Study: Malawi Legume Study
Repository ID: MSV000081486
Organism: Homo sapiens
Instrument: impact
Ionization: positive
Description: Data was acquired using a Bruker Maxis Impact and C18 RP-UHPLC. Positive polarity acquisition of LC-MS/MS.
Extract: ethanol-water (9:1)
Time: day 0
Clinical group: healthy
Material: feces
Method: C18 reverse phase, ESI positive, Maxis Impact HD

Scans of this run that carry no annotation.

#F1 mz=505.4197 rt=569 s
strong (>30%): 505.418
medium (5-30%): 81.071 123.080 170.964 184.094 217.047 218.873 238.255 240.023 363.239 369.207 371.163 430.844 439.922 459.338 485.813 486.330 502.422 503.285 503.336
weak (<5%): 343.176 466.205

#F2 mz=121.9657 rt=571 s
strong (>30%): 121.967
medium (5-30%): 122.095

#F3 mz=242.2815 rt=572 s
strong (>30%): 242.282
medium (5-30%): 85.103 90.979 107.965 111.117 156.072 157.072 172.979 175.949 184.888 216.128 230.105 238.872
weak (<5%): 204.119

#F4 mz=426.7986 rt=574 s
strong (>30%): 90.978
medium (5-30%): 144.104 158.961 164.082 184.887 190.894 191.902 208.902 226.944 249.107 259.885 378.820 385.003
weak (<5%): 258.878 314.272 364.940 367.000 409.350 424.191

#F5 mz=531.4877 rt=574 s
strong (>30%): 226.949 531.491
medium (5-30%): 90.977 158.962 200.948 226.915 227.952 362.918
weak (<5%): 82.949 135.005 190.901 202.948 228.980 244.955 264.168 270.971 364.091 364.873 393.159 397.082 421.834 448.915 464.784 466.976 470.987 482.805 491.026 529.400

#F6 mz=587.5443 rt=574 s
strong (>30%): 587.550
medium (5-30%): 80.950 82.947 216.922 226.952 333.061 352.794 359.861 512.119 584.384 585.451
weak (<5%): 148.977 158.967 230.139 256.892 270.952 281.942 286.983 296.175 312.036 318.987 326.930 348.896 352.735 553.351 569.320 583.315 585.071

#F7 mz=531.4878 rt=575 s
strong (>30%): 226.950 531.484
medium (5-30%): 90.977 158.962
weak (<5%): 89.064 190.970 203.180 227.957 229.950 254.153 258.985 284.816 294.940 298.968 307.127 326.878 362.914 363.162 364.953 365.156 397.832 460.988 463.905 491.004 509.368 528.188 529.367 529.452

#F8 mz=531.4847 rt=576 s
strong (>30%): 226.948 531.484
medium (5-30%): 90.978 158.962 362.920
weak (<5%): 129.068 130.094 132.968 133.975 175.147 191.007 192.101 192.897 194.867 216.924 224.831 227.951 228.956 293.860 299.306 334.006 362.954 365.050 461.004 462.050 465.198 477.789 482.373

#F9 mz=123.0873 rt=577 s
strong (>30%): 83.064 109.052

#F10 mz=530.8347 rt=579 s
strong (>30%): 226.949
medium (5-30%): 90.978 158.963 227.954
weak (<5%): 159.925 164.919 184.881 200.951 222.962 226.902 229.774 252.875 258.971 259.002 263.802 294.941 297.278 323.002 328.957 381.956 392.976 394.885 396.663 429.281 435.983 460.972 465.232 486.965

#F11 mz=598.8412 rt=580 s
strong (>30%): 226.949
medium (5-30%): 87.048 90.980 140.070 158.929 158.962 190.900 200.952 213.001 241.863 284.960 294.947 337.106 362.922 364.937 382.845 429.280 430.914 459.952 530.191 560.990 579.573 596.599
weak (<5%): 186.884 218.917 266.292 394.147 426.986

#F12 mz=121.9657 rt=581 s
strong (>30%): 121.966 122.095

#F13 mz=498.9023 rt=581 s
strong (>30%): 158.962 226.949
medium (5-30%): 90.978 91.984 101.074 107.969 162.909 185.885 194.977 216.927 227.957 254.987 294.934 304.983 318.880 326.946 358.937 362.904 379.178 387.765 428.994 433.017 456.849 496.324 497.270
weak (<5%): 327.854 440.960 479.022

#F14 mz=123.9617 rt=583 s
strong (>30%): 83.062 123.964
medium (5-30%): 82.065 107.063

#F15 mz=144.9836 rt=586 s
strong (>30%): 121.966
medium (5-30%): 131.960 144.981
weak (<5%): 95.085 123.961

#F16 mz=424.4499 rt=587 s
strong (>30%): 90.978 424.452
medium (5-30%): 85.031 88.079 122.933 140.068 143.105 149.134 152.992 158.968 162.996 172.208 190.878 190.903 200.204 208.112 220.006 226.960 229.232 239.964 242.854 258.868 308.981 321.131 327.338 349.273 382.980 422.222

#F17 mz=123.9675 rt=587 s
strong (>30%): 84.049 107.060
medium (5-30%): 83.059

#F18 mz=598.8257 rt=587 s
strong (>30%): 158.965 226.950
medium (5-30%): 90.979 210.970 215.082 227.954 228.954 257.968 260.923 294.937 295.024 312.314 350.938 362.924 398.239 430.914 561.332 578.585 595.544 596.361 596.591
weak (<5%): 125.979 156.990 206.138 265.009 335.965 393.091 432.839

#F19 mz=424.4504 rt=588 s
strong (>30%): 90.977 424.450
medium (5-30%): 95.026 158.943 158.962 190.892 201.199 203.151 216.922 218.046 218.919 222.974 226.949 251.128 267.965 282.289 288.146 309.068 354.958 357.158 357.197 359.136 367.151 422.246 422.433

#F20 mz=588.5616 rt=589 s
strong (>30%): 216.920 218.915 226.951
medium (5-30%): 80.949 90.978 175.039 184.886 200.947 226.888 252.881 258.002 284.913 306.229 306.254 306.930 319.046 320.305 323.142 352.891 353.814 354.965 388.846 420.879 519.333 523.031 572.567 582.446 586.513

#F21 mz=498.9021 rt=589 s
strong (>30%): 158.963 226.948
medium (5-30%): 90.978 101.069 158.939 226.844 294.937 362.925
weak (<5%): 85.033 184.887 209.038 216.926 227.149 248.084 278.086 294.861 296.865 328.853 331.187 362.870 364.335 371.956 429.765 457.300 461.019 480.411 496.804 497.323

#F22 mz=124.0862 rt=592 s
strong (>30%): 124.087
weak (<5%): 83.061

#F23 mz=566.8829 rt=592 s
strong (>30%): 226.948 362.921 430.910
medium (5-30%): 90.977 158.962 184.877 200.956 226.908 265.964 277.065 294.939 299.242 301.002 307.092 310.305 311.308 318.888 326.870 366.942 367.163 396.926 413.249 420.291 475.829 503.398 533.821 564.347 564.503

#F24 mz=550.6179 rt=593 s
strong (>30%): 158.965 226.947 243.949 298.306 298.343 452.984
medium (5-30%): 139.052 140.062 216.921 237.161 252.135 276.873 280.937 296.326 305.112 308.299 334.917 344.230 350.816 351.916 365.807 384.919 385.003 403.873 410.869 415.273 438.178 487.036

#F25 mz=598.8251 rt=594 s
strong (>30%): 226.950 362.924
medium (5-30%): 90.979 91.971 158.960 200.950 294.885 294.936 304.983 313.267 363.926 372.925 394.891 430.915 432.902 464.967 551.007 559.214 562.000 595.392 596.603 596.881
weak (<5%): 90.957 140.068 161.012 165.082 496.930 515.331

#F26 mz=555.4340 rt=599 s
strong (>30%): 555.435
medium (5-30%): 216.923 218.921 273.181 294.927 327.227 328.227 552.642 553.376
weak (<5%): 123.096 149.017 158.963 184.881 192.962 200.951 204.041 226.941 252.269 255.052 273.150 274.180 337.711 352.890 359.204 534.508 551.640 553.294 553.895

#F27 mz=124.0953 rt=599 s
strong (>30%): 83.062

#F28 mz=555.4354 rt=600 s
strong (>30%): 327.225 555.435
medium (5-30%): 90.979 216.920 273.179 328.230 552.641 553.348 553.549
weak (<5%): 205.082 218.910 274.180 328.018 332.895 352.955 354.969 362.923 371.100 402.957 420.840 422.060 450.965 530.355 536.315 551.657 552.300 552.590 553.301

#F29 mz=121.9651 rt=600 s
strong (>30%): 121.965
medium (5-30%): 80.049
weak (<5%): 98.954

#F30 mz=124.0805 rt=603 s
strong (>30%): 83.061 97.079 101.030 106.070

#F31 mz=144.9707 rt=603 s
strong (>30%): 121.966
medium (5-30%): 123.964 131.962
weak (<5%): 121.937 122.965

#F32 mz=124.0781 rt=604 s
strong (>30%): 83.063 84.054

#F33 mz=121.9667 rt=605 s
strong (>30%): 121.967
medium (5-30%): 82.070

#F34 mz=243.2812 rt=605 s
strong (>30%): 85.103 90.977 107.965 114.092 203.057
medium (5-30%): 175.032 228.895

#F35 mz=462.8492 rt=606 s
strong (>30%): 90.978 158.964 226.949
medium (5-30%): 120.988 123.047 137.064 147.015 184.979 195.973 227.954 297.136 328.931 393.191
weak (<5%): 104.992 139.069 141.086 159.966 228.092 256.966 276.942 296.919 326.866 326.899 327.881 392.982 398.188 418.984 460.364

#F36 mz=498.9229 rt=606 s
strong (>30%): 90.977 158.963 226.947
medium (5-30%): 101.072 104.999 156.947 159.970 160.965 184.884 216.917 226.906 228.951 257.264 271.119 276.986 291.047 294.938 299.162 300.277 316.959 338.965 362.923 362.964 379.996 430.922 477.283 495.809 497.338

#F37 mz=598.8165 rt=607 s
strong (>30%): 158.963 226.949
medium (5-30%): 85.102 90.979 102.972 294.151 294.937 296.877 325.222 362.922 363.232 363.923 430.913 510.255 596.383
weak (<5%): 132.986 200.950 227.954 253.016 284.900 297.856 384.956 429.112 460.986 461.883 462.839 532.940 536.971

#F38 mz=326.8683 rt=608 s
strong (>30%): 90.978 158.964
medium (5-30%): 190.970
weak (<5%): 117.946 120.988 154.967 158.936 160.966 190.905 192.872 194.962 209.906 231.894 238.882 250.107 256.007 261.896 262.891 280.175 283.152 286.946 308.197 325.158

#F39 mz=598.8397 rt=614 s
strong (>30%): 226.950 362.922
medium (5-30%): 90.977 125.989 158.961 225.990 294.934 301.079 324.891 337.101 369.374 420.918 430.911 596.878
weak (<5%): 97.067 165.095 224.068 227.074 258.947 277.904 308.954 336.973 342.907 349.914 386.956 431.786 434.874 595.505

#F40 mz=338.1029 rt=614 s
strong (>30%): 90.977 120.989 135.002 158.961 268.993 269.065 335.746 336.099
medium (5-30%): 133.027 140.067 172.976 200.942 203.056 244.075 254.039 332.314 336.191

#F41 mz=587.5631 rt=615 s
strong (>30%): 90.978 158.963 162.996 175.034 176.015 184.893 216.911 226.951 268.953 284.913 286.060 352.897 363.923 386.861 415.183 420.881 448.975 518.965 519.282 534.984 537.906 544.996 585.084 585.447 585.509
medium (5-30%): 195.968 453.015 504.957

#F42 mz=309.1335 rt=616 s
strong (>30%): 309.130
medium (5-30%): 101.074 107.966 151.144 160.087 164.096 172.985 175.032 186.098 195.973 207.132 241.038 261.032 263.953 307.149

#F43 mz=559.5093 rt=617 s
strong (>30%): 90.976 158.964 226.947 557.020
medium (5-30%): 107.970 120.986 186.998 188.836 188.971 193.046 216.918 216.969 222.977 237.117 254.899 258.710 259.929 284.820 284.951 286.990 294.938 322.975 353.929 422.941 466.464 490.936 496.929 557.165

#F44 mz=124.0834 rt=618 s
strong (>30%): 124.086
weak (<5%): 83.060 107.058 116.975

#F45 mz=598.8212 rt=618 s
strong (>30%): 90.978 158.964 226.947
medium (5-30%): 120.988 151.973 200.950 228.070 256.959 279.963 282.279 294.935 307.152 338.103 347.777 362.927 363.920 368.962 430.912 439.343 462.881 463.837 550.128 580.944
weak (<5%): 117.955 326.850 436.939 441.048 457.003

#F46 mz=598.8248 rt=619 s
strong (>30%): 226.950
medium (5-30%): 90.976 158.963 162.972 166.163 177.058 294.942 362.924 430.912 498.929
weak (<5%): 155.960 189.044 191.008 200.946 255.053 256.068 269.981 270.142 296.946 345.227 392.882 394.886 394.978 461.000 462.958 509.036 595.403 596.613

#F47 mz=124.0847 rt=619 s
strong (>30%): 124.087
weak (<5%): 83.063 90.106 107.062

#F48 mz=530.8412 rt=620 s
strong (>30%): 158.962 226.948
medium (5-30%): 90.978 227.947 325.214 368.946 396.106 465.029
weak (<5%): 156.981 175.953 176.975 200.900 216.927 228.956 230.889 236.902 278.995 284.096 297.988 321.134 365.060 394.931 405.844 418.993 450.980 461.035 527.514 528.432

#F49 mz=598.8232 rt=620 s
strong (>30%): 226.950
medium (5-30%): 90.978 158.965 171.003 294.938 362.929 504.921
weak (<5%): 142.069 191.030 193.038 198.956 200.943 226.893 228.935 229.005 238.244 296.974 311.277 314.917 326.906 348.216 352.900 363.937 403.156 430.913 462.974 484.887 595.398

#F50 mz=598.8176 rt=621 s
strong (>30%): 90.977 226.950
medium (5-30%): 120.991 135.008 158.964 200.950 227.958 234.009 295.947 337.069 362.916 364.920 394.886 430.911 464.940 468.339 557.501
weak (<5%): 158.996 216.916 235.958 266.922 282.276 294.934 327.944 328.884 383.016 453.281 583.184

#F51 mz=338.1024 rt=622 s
strong (>30%): 135.003 269.071 338.102
medium (5-30%): 100.078 170.027 202.972 203.064 204.035 204.062 204.981 205.017 211.091 270.967 272.971 287.144 321.304
